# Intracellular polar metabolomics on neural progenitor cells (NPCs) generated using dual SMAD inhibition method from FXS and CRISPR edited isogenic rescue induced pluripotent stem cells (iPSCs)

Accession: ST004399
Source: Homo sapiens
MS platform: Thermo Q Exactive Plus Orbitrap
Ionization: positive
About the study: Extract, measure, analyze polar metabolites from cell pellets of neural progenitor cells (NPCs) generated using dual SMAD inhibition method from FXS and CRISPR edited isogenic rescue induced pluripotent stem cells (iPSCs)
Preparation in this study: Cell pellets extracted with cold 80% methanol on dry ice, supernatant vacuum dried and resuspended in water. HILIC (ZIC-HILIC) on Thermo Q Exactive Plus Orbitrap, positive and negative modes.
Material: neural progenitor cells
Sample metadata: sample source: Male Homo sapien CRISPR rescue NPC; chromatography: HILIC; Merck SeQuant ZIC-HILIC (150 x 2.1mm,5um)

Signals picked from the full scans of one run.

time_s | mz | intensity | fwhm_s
807 | 113.108 | 3.7e6 | 40
807 | 126.055 | 1.1e6 | 124
811 | 74.097 | 6.9e6 | 4
813 | 105.103 | 1.0e7 | 9
820 | 88.076 | 1.1e7 | 9
820 | 72.081 | 1.5e6 | 58
824 | 74.097 | 7.0e6 | 9
830 | 90.092 | 1.7e6 | 319
833 | 104.119 | 1.9e6 | 36
834 | 105.102 | 1.0e7 | 19
837 | 88.076 | 1.1e7 | 7
845 | 74.097 | 7.1e6 | 12
846 | 87.092 | 1.3e6 | 54
849 | 104.119 | 1.9e6 | 49
856 | 74.097 | 7.9e6 | 9
860 | 88.076 | 1.1e7 | 7
860 | 105.103 | 1.0e7 | 7
863 | 113.108 | 3.7e6 | 56
866 | 88.076 | 1.2e7 | 10
866 | 87.092 | 1.4e6 | 52
866 | 125.071 | 9.9e5 | 49
866 | 115.123 | 8.4e5 | 82
868 | 74.097 | 7.9e6 | 13
875 | 72.081 | 1.6e6 | 38
875 | 144.982 | 1.3e6 | 25
881 | 74.097 | 7.7e6 | 27
881 | 113.108 | 3.4e6 | 17
887 | 113.108 | 3.7e6 | 10
889 | 72.081 | 1.7e6 | 7
889 | 115.123 | 8.9e5 | 23
904 | 74.097 | 7.6e6 | 19
907 | 88.076 | 1.1e7 | 13
907 | 104.119 | 1.7e6 | 67
908 | 105.103 | 9.7e6 | 16
911 | 144.982 | 1.7e6 | 55
920 | 88.076 | 1.0e7 | 9
921 | 87.092 | 1.3e6 | 25
926 | 72.081 | 1.7e6 | 36
927 | 126.055 | 8.8e5 | 9
931 | 115.123 | 8.7e5 | 25
934 | 74.097 | 8.2e6 | 25
940 | 113.108 | 4.3e6 | 80
941 | 88.076 | 1.0e7 | 7
952 | 74.097 | 8.7e6 | 23
952 | 87.092 | 1.3e6 | 20
953 | 111.092 | 9.2e5 | 184
960 | 87.092 | 1.4e6 | 9
965 | 111.092 | 8.8e5 | 16
968 | 104.119 | 1.7e6 | 23
972 | 123.041 | 2.6e6 | 7
972 | 72.081 | 2.0e6 | 46
972 | 87.092 | 1.4e6 | 10
